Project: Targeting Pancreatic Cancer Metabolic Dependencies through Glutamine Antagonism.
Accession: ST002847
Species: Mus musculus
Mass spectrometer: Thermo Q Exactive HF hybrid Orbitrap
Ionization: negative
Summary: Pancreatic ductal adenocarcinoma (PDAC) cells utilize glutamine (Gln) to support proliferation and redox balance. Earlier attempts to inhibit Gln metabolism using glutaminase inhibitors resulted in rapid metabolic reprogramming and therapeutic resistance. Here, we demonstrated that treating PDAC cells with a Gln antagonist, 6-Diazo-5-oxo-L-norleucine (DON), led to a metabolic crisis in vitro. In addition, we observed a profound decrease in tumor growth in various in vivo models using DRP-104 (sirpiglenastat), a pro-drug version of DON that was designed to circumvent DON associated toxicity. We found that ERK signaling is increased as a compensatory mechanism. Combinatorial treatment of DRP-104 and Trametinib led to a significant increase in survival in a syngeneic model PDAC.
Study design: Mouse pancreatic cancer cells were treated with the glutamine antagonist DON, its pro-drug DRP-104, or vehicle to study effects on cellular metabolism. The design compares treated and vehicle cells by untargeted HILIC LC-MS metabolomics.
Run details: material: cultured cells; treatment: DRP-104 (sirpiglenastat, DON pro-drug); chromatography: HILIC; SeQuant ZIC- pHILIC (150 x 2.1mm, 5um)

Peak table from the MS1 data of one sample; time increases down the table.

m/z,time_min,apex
415.1303,9.56,3.8e4
252.0674,9.56,3.4e4
409.1226,9.56,3.2e4
331.0649,9.56,3.1e4
405.1031,9.56,2.8e4
173.0446,9.56,2.7e4
265.1471,9.58,6.0e4
195.9992,9.58,5.8e4
89.0415,9.58,5.3e4
163.0390,9.58,4.0e4
228.0980,9.58,4.0e4
216.0981,9.58,3.8e4
422.1768,9.60,5.9e4
190.0466,9.62,7.1e4
198.9795,9.62,3.6e4
78.0152,9.62,3.5e4
369.1087,9.62,2.8e4
283.0677,9.64,1.4e5
121.8817,9.64,4.5e4
77.9932,9.64,3.1e4
121.9043,9.64,3.0e4
78.0043,9.64,2.7e4
246.1087,9.67,4.8e4
78.0166,9.67,3.1e4
165.9784,9.67,2.9e4
94.9964,9.69,1.2e5
180.1103,9.69,9.5e4
157.0496,9.69,3.1e4
94.9629,9.71,1.1e5
128.0359,9.71,7.8e4
143.0451,9.73,1.3e5
128.0338,9.73,9.5e4
233.0770,9.73,8.8e4
292.8906,9.73,5.8e4
91.0372,9.73,2.9e4
207.8293,9.75,3.6e4
203.0917,9.75,3.1e4
155.9457,9.77,3.8e4
241.0934,9.77,3.3e4
290.0874,9.79,8.6e4
168.0492,9.79,6.9e4
89.0415,9.79,5.2e4
121.8820,9.79,3.0e4
166.0927,9.81,7.2e4
339.0969,9.81,2.8e4
245.1136,9.84,1.7e5
173.9567,9.84,1.5e5
129.0122,9.84,1.2e5
94.9625,9.86,1.2e5
174.9539,9.86,6.9e4
121.8785,9.86,3.6e4
121.8557,9.86,3.4e4
121.9004,9.86,3.2e4
318.9483,9.86,3.0e4
127.9827,9.88,1.4e5
166.0146,9.88,7.2e4
172.9162,9.88,4.6e4
155.9460,9.88,4.1e4
171.0768,9.90,3.5e4
135.0001,9.90,3.1e4
312.0102,9.90,2.7e4
121.9021,9.92,3.8e4
78.9657,9.94,3.0e4
383.1132,9.96,9.5e4
94.9959,9.99,1.2e5
127.9833,10.01,3.4e4
76.9809,10.01,3.1e4
96.9761,10.03,1.3e5
71.0127,10.03,1.2e5
75.0076,10.03,3.5e4
77.9908,10.03,3.0e4
367.1043,10.05,1.1e5
283.0290,10.05,7.2e4
113.0231,10.05,7.0e4
179.0552,10.05,5.9e4
77.9684,10.05,4.9e4
242.0510,10.05,3.8e4
121.9019,10.05,3.3e4
127.9827,10.07,1.3e5
94.9625,10.07,1.2e5
361.0060,10.07,5.3e4
172.9154,10.07,4.8e4
344.1010,10.09,1.3e5
121.8561,10.09,3.3e4
78.0133,10.09,3.0e4
77.9912,10.12,3.4e4
100.9842,10.12,2.7e4
127.9834,10.14,1.0e5
128.0358,10.14,9.7e4
210.9466,10.14,7.6e4
211.0575,10.14,7.6e4
166.0930,10.14,5.4e4
91.0371,10.14,3.4e4
173.0446,10.14,3.4e4
76.9812,10.14,3.3e4
172.9169,10.14,3.2e4
172.9992,10.14,3.1e4
338.0029,10.16,1.0e5
166.0153,10.16,6.8e4
346.0547,10.16,5.8e4
167.0203,10.16,5.1e4
82.9529,10.16,4.6e4
78.9578,10.16,4.2e4
191.0551,10.16,3.2e4
205.8316,10.18,1.1e5
121.8783,10.18,4.2e4
113.0235,10.18,3.6e4
201.0872,10.18,3.5e4
78.0020,10.18,3.3e4
78.0138,10.18,3.2e4
245.1139,10.18,3.1e4
164.0753,10.18,2.8e4
203.8336,10.20,1.2e5
85.0283,10.20,1.2e5
121.0283,10.20,1.0e5
232.9824,10.20,7.5e4
145.0606,10.20,5.1e4
201.0760,10.20,3.4e4
157.0497,10.20,3.3e4
166.0916,10.22,6.8e4
89.0415,10.22,5.8e4
172.9977,10.22,4.4e4
155.9461,10.22,3.8e4
111.0076,10.22,3.7e4
199.0004,10.24,3.6e4
136.8616,10.27,5.2e4
162.9591,10.27,4.8e4
78.0134,10.27,4.2e4
166.9741,10.27,3.5e4
216.8296,10.27,2.8e4
346.1166,10.27,2.7e4
128.0357,10.29,9.2e4
214.8319,10.29,9.2e4
194.9390,10.29,5.2e4
369.1197,10.29,4.4e4
228.9310,10.29,2.8e4
181.1144,10.31,1.2e5
212.8339,10.31,7.9e4
123.9256,10.31,2.7e4
243.0455,10.33,9.6e4
223.7974,10.33,9.0e4
221.7996,10.33,6.2e4
121.8552,10.33,4.8e4
225.7951,10.33,4.8e4
217.0296,10.33,4.3e4
114.9350,10.35,1.6e5
127.8961,10.35,1.2e5
94.9629,10.35,1.2e5
77.9684,10.35,3.6e4
163.0602,10.35,3.3e4
76.9568,10.35,2.9e4
181.1154,10.38,1.7e5
181.0274,10.38,1.6e5
223.0270,10.38,4.3e4
123.9261,10.38,3.7e4
305.0441,10.40,9.8e4
94.9964,10.40,9.7e4
166.0924,10.40,5.8e4
167.0569,10.40,4.5e4
261.0114,10.40,4.4e4
392.1584,10.40,2.7e4
239.0296,10.42,7.8e4
241.0265,10.42,3.7e4
167.8357,10.45,9.5e4
169.8332,10.45,8.2e4
121.8765,10.45,7.3e4
224.0120,10.45,5.1e4
487.5062,10.45,3.4e4
360.0862,10.47,1.9e5
134.8932,10.47,1.3e5
115.0024,10.47,1.3e5
197.8072,10.47,9.3e4
291.0648,10.47,7.0e4
96.9760,10.47,5.8e4
195.8101,10.47,5.6e4
171.8305,10.47,4.5e4
285.1319,10.47,3.9e4
229.0708,10.47,3.2e4
199.8041,10.47,3.2e4
121.8762,10.49,6.8e4
121.8549,10.49,5.5e4
260.9969,10.49,5.5e4
262.9952,10.49,4.3e4
191.0191,10.49,3.9e4
78.0132,10.49,3.9e4
152.8706,10.49,3.4e4
215.0553,10.49,3.3e4
189.0761,10.49,3.0e4
247.0397,10.52,1.7e5
290.0874,10.52,1.4e5
162.8381,10.52,6.8e4
77.9885,10.52,5.1e4
119.0338,10.52,4.9e4
181.1136,10.52,4.5e4
326.0637,10.52,4.2e4
206.0710,10.52,3.3e4
152.8822,10.52,3.2e4
267.0342,10.54,1.6e5
207.0676,10.54,1.4e5
211.9304,10.54,8.0e4
161.0555,10.54,7.3e4
362.0255,10.54,6.8e4
134.8359,10.54,6.4e4
132.8389,10.54,6.3e4
138.8589,10.54,5.5e4
286.0441,10.54,5.1e4
94.9956,10.54,4.5e4
249.0235,10.54,4.2e4
210.8757,10.54,3.8e4
268.8002,10.54,3.8e4
91.0053,10.54,3.7e4
270.7972,10.54,3.6e4
96.9855,10.54,3.4e4
363.9702,10.54,3.3e4
266.8033,10.54,3.1e4
421.9288,10.54,2.9e4
77.9765,10.54,2.7e4
245.1135,10.56,1.2e5
304.0149,10.56,6.5e4
77.9873,10.56,6.4e4
121.8512,10.56,6.0e4
121.8725,10.56,5.9e4
371.0076,10.56,5.1e4
418.1112,10.56,4.9e4
132.9451,10.56,4.6e4
77.9989,10.56,4.6e4
232.0932,10.56,4.1e4
131.0450,10.56,4.1e4
161.0561,10.56,3.9e4
266.0376,10.56,3.8e4
370.0108,10.56,3.2e4
110.9743,10.56,3.1e4
343.0494,10.56,2.9e4
377.0847,10.56,2.8e4
78.0097,10.56,2.7e4
228.0983,10.56,2.7e4
329.9219,10.58,1.5e5
287.9107,10.58,1.3e5
406.9013,10.58,1.1e5
234.9206,10.58,1.0e5
136.8762,10.58,8.8e4
335.9011,10.58,7.6e4
275.9346,10.58,7.5e4
260.9173,10.58,7.1e4
208.9895,10.58,6.7e4
92.9105,10.58,6.5e4
396.8641,10.58,6.2e4
175.0716,10.58,5.7e4
289.9078,10.58,5.3e4
212.9277,10.58,4.9e4
94.9071,10.58,4.7e4
285.1340,10.58,4.6e4
344.1088,10.58,3.9e4
440.8704,10.58,3.6e4
259.1040,10.58,3.5e4
338.8948,10.58,3.5e4
290.9050,10.58,3.4e4
288.1193,10.58,3.4e4
232.8594,10.58,3.2e4
91.0372,10.58,3.2e4
245.9865,10.58,3.1e4
191.0666,10.61,1.7e5
259.9200,10.61,1.4e5
337.8970,10.61,7.1e4
277.9306,10.61,5.4e4
380.9043,10.61,4.2e4
333.9142,10.61,4.0e4
108.9006,10.61,3.0e4
121.8280,10.61,2.9e4
361.9734,10.61,2.8e4
308.1971,10.61,2.7e4
78.0205,10.61,2.7e4
277.0502,10.64,1.2e5
234.9299,10.64,8.1e4
138.8740,10.64,7.7e4
346.8901,10.64,7.6e4
315.9042,10.64,5.4e4
77.9877,10.64,4.5e4
254.9377,10.64,3.9e4
306.0121,10.64,3.4e4
233.9234,10.66,1.9e5
310.9014,10.66,1.2e5
348.8873,10.66,4.1e4
316.9013,10.66,3.2e4
199.9532,10.68,4.9e4
94.9404,10.68,4.3e4
236.9273,10.68,3.0e4
200.9504,10.68,2.7e4
370.8677,10.70,7.9e4
92.9428,10.70,6.0e4
121.8731,10.70,5.0e4
78.0103,10.70,4.8e4
364.8881,10.72,1.6e5
197.9571,10.72,1.2e5
252.9408,10.72,1.1e5
121.8498,10.72,4.9e4
293.8902,10.72,3.7e4
140.9745,10.72,3.4e4
431.1060,10.72,2.9e4
361.0060,10.74,1.7e5
487.4989,10.74,3.4e4
195.9753,10.74,3.1e4
142.0248,10.77,1.0e5
70.9449,10.77,8.1e4
245.0773,10.77,5.5e4
68.9946,10.77,4.9e4
346.8775,10.77,3.7e4
165.9782,10.79,1.4e5
154.9462,10.79,1.2e5
217.0888,10.79,1.2e5
242.0130,10.79,1.2e5
242.1495,10.79,1.0e5
96.9517,10.79,9.7e4
72.9420,10.79,9.1e4
96.9863,10.79,8.6e4
78.0105,10.79,8.2e4
121.8511,10.79,7.5e4
119.0336,10.79,7.4e4
360.0098,10.79,5.1e4
276.0564,10.79,3.5e4
211.0562,10.79,2.9e4
268.9007,10.82,1.1e5
318.0091,10.82,1.1e5
77.9872,10.82,1.1e5
78.0100,10.82,1.0e5
121.8954,10.82,1.0e5
77.9986,10.82,7.7e4
195.1011,10.82,7.5e4
208.9879,10.82,5.2e4
129.0372,10.82,4.1e4
246.9770,10.82,4.0e4
121.9175,10.82,4.0e4
270.8977,10.82,3.9e4
173.9567,10.82,3.1e4
336.0208,10.82,3.1e4
87.9714,10.82,3.0e4
96.9511,10.84,1.1e5
78.0107,10.84,1.1e5
77.9761,10.84,5.5e4
121.8793,10.84,4.3e4
293.9769,10.84,4.2e4
98.9475,10.84,4.1e4
233.0426,10.84,3.7e4
338.0187,10.84,3.6e4
130.0498,10.84,3.3e4
195.0001,10.87,1.9e5
242.1468,10.87,1.8e5
121.8739,10.87,1.7e5
121.8958,10.87,1.3e5
549.1730,10.87,1.2e5
292.1613,10.87,1.1e5
87.0075,10.87,1.1e5
487.4933,10.87,9.6e4
77.9992,10.87,9.2e4
282.0327,10.87,8.9e4
121.8517,10.87,8.7e4
211.9306,10.87,6.6e4
152.9945,10.87,6.5e4
77.9768,10.87,6.3e4
299.0235,10.87,6.0e4
239.0764,10.87,5.8e4
121.8290,10.87,5.5e4
78.0116,10.87,5.4e4
607.1322,10.87,4.9e4
112.9979,10.87,4.3e4
78.0213,10.87,4.1e4
551.1708,10.87,3.9e4
294.1593,10.87,3.4e4
135.0292,10.87,3.4e4
487.3164,10.87,3.1e4
806.2752,10.87,3.0e4
487.6669,10.87,2.8e4
179.0548,10.89,2.0e5
282.0644,10.89,1.9e5
243.0266,10.89,1.7e5
121.8527,10.89,1.3e5
77.9881,10.89,1.1e5
96.9857,10.89,1.1e5
162.8381,10.89,9.2e4
116.0340,10.89,9.0e4
78.0006,10.89,8.7e4
159.0654,10.89,8.0e4
214.2876,10.89,8.0e4
154.0258,10.89,7.4e4
121.8767,10.89,7.4e4
215.7805,10.89,7.3e4
173.0808,10.89,6.8e4
170.9642,10.89,6.5e4
303.2322,10.89,5.6e4
78.0226,10.89,5.4e4
258.9813,10.89,5.4e4
121.8844,10.89,5.2e4
142.0496,10.89,5.0e4
218.0772,10.89,4.4e4
168.0420,10.89,4.2e4
171.0654,10.89,4.1e4
214.3484,10.89,4.1e4
121.8971,10.89,4.0e4
215.7193,10.89,4.0e4
241.0287,10.89,3.9e4
